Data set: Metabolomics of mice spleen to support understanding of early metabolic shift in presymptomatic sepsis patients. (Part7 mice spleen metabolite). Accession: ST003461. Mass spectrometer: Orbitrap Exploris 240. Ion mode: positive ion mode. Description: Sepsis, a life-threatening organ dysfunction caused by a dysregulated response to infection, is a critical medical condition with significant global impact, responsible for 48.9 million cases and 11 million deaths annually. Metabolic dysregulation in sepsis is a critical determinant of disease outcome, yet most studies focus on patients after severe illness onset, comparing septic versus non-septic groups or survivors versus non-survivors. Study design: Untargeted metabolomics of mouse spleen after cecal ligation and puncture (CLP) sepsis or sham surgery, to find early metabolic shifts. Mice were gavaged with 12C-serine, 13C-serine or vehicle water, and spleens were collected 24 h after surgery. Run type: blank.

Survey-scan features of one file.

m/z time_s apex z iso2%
678.338 530 1.7e5 - -
169.086 530 1.7e5 - -
225.185 530 1.5e5 - -
123.092 530 1.4e5 - -
189.978 530 1.3e5 - -
392.283 530 1.8e5 - -
253.180 530 1.3e5 - -
310.201 531 2.9e5 - -
239.070 531 2.9e5 - -
277.237 531 1.9e5 - -
98.096 531 1.1e5 - -
351.099 532 3.1e5 - -
344.186 532 2.2e5 - -
485.811 532 1.8e5 - -
130.963 532 1.5e5 - -
328.215 532 1.4e5 - -
318.300 532 1.3e5 - -
168.919 532 1.3e5 - -
131.961 532 1.1e5 - -
382.301 532 8.9e4 - -
177.091 532 2.0e5 - -
173.117 532 1.1e5 - -
300.202 532 1.0e5 - -
223.096 533 3.5e5 - -
226.141 534 1.2e5 - -
165.091 534 9.8e4 - -
198.185 534 8.2e4 - -
332.292 534 3.0e5 - -
309.119 534 2.4e5 - -
445.276 534 1.6e5 - -
326.146 534 1.0e5 - -
378.248 535 3.0e5 - -
374.327 535 1.6e5 - -
359.243 535 1.2e5 - -
217.068 535 1.1e5 - -
325.200 535 8.2e4 - -
468.389 535 7.1e4 - -
281.173 536 4.0e5 - -
143.070 536 2.8e5 - -
111.044 536 1.8e5 - -
661.538 536 1.4e5 - -
225.148 536 9.2e4 - -
686.440 536 7.9e4 - -
299.079 536 3.3e5 - -
299.062 536 3.3e5 - -
411.094 536 3.1e5 - -
149.045 536 2.8e5 - -
181.071 536 2.1e5 - -
163.060 536 1.5e5 - -
503.822 536 9.8e4 - -
158.097 537 8.3e4 - -
403.233 537 8.3e4 - -
330.210 538 2.0e5 - -
335.165 538 1.1e5 - -
699.266 538 1.0e5 - -
256.227 538 9.1e4 - -
565.354 538 9.0e4 - -
227.127 538 8.3e4 - -
248.900 538 8.3e4 - -
317.115 538 4.1e5 - -
359.291 538 3.5e5 - -
172.153 538 1.4e5 - -
521.328 538 1.1e5 - -
89.071 538 1.0e5 - -
190.077 538 9.9e4 - -
341.305 538 9.5e4 - -
357.147 538 9.4e4 - -
99.080 538 7.9e4 - -
282.279 538 7.3e4 - -
207.174 539 1.6e5 - -
255.194 539 8.1e4 - -
332.331 540 3.4e5 - -
685.436 540 1.4e5 - -
654.259 540 1.3e5 - -
123.080 540 1.2e5 - -
711.505 540 1.1e5 - -
175.090 540 7.6e4 - -
217.143 540 3.2e5 - -
553.407 540 1.9e5 - -
683.293 540 1.6e5 - -
186.149 540 1.5e5 - -
250.178 540 1.4e5 - -
361.327 540 1.4e5 - -
209.190 540 1.1e5 - -
115.075 540 1.1e5 - -
444.807 540 1.1e5 - -
179.107 540 9.8e4 - -
215.093 540 8.7e4 - -
277.237 541 3.4e5 - -
359.243 541 3.0e5 - -
253.216 542 2.0e5 - -
378.813 542 1.3e5 - -
293.209 542 2.4e5 - -
304.175 542 1.5e5 - -
253.143 542 1.2e5 - -
87.085 542 1.0e5 - -
548.504 542 9.4e4 - -
565.567 543 1.2e5 - -
112.039 543 1.1e5 - -
183.174 544 1.8e5 - -
460.780 544 1.4e5 - -
211.133 544 1.2e5 - -
355.215 544 3.5e5 - -
316.321 544 3.1e5 - -
415.248 544 3.0e5 - -
399.251 544 2.2e5 - -
410.292 544 1.8e5 - -
396.240 544 1.7e5 - -
282.883 544 1.3e5 - -
130.086 544 1.1e5 - -
107.086 544 1.1e5 - -
727.478 545 3.6e5 - -
375.255 545 3.1e5 - -
183.078 545 1.6e5 - -
131.070 545 1.5e5 - -
174.128 545 1.5e5 - -
689.493 545 1.3e5 - -
83.060 545 1.3e5 - -
393.297 545 1.2e5 - -
406.297 546 3.2e5 - -
394.316 546 2.0e5 - -
411.252 546 1.9e5 - -
278.888 546 1.5e5 - -
227.164 546 1.5e5 - -
538.145 546 1.4e5 - -
116.071 546 1.1e5 - -
659.482 546 2.5e5 2 -
450.825 546 1.5e5 - -
217.106 546 1.5e5 - -
225.132 546 1.2e5 - -
102.128 546 1.2e5 - -
227.127 546 1.2e5 - -
297.082 547 4.3e5 - -
102.091 547 1.4e5 - -
84.081 547 1.2e5 - -
207.174 547 1.1e5 - -
592.129 548 2.2e5 - -
363.320 548 4.1e5 - -
421.323 548 3.3e5 - -
226.141 548 1.5e5 - -
415.211 548 1.3e5 - -
239.163 548 9.7e4 - -
176.972 549 1.1e5 - -
263.889 549 1.0e5 - -
657.586 549 9.6e4 - -
788.370 550 2.4e5 - -
660.487 550 1.5e5 - -
747.455 550 1.4e5 - -
115.039 550 1.2e5 - -
219.174 550 1.2e5 - -
790.706 550 1.1e5 - -
236.072 550 8.7e4 - -
683.294 551 1.6e5 - -
616.463 551 1.1e5 - -
98.096 551 1.1e5 - -
131.961 551 1.0e5 - -
255.232 552 3.5e5 - -
467.205 552 2.6e5 - -
445.223 552 2.4e5 - -
945.374 552 2.3e5 - -
788.313 552 1.5e5 - -
250.178 552 1.3e5 - -
572.437 552 1.3e5 - -
361.327 552 1.3e5 - -
123.092 552 1.2e5 - -
264.253 552 1.0e5 - -
326.378 552 3.7e5 - -
387.274 552 2.3e5 - -
213.185 552 2.0e5 - -
484.384 552 2.0e5 - -
422.311 552 1.8e5 - -
299.258 552 1.1e5 - -
190.077 552 9.5e4 - -
396.332 553 3.8e5 - -
787.760 553 3.1e5 - -
528.411 553 2.1e5 - -
685.435 553 1.8e5 - -
834.628 553 1.6e5 - -
177.127 553 9.8e4 - -
709.335 554 4.0e5 - -
834.098 554 3.6e5 - -
787.703 554 2.4e5 - -
747.773 554 2.4e5 - -
746.876 554 2.1e5 - -
747.613 554 1.9e5 - -
136.022 554 1.1e5 - -
746.825 554 3.6e5 - -
834.570 554 2.7e5 - -
437.374 554 1.9e5 - -
749.348 555 2.4e5 - -
834.040 555 2.3e5 - -
834.510 556 3.7e5 - -
886.414 556 3.7e5 - -
415.210 556 3.4e5 - -
886.291 556 3.1e5 - -
747.877 556 3.0e5 - -
637.468 556 2.5e5 2 -
708.484 556 1.8e5 - -
742.719 556 1.7e5 - -
279.231 556 1.3e5 - -
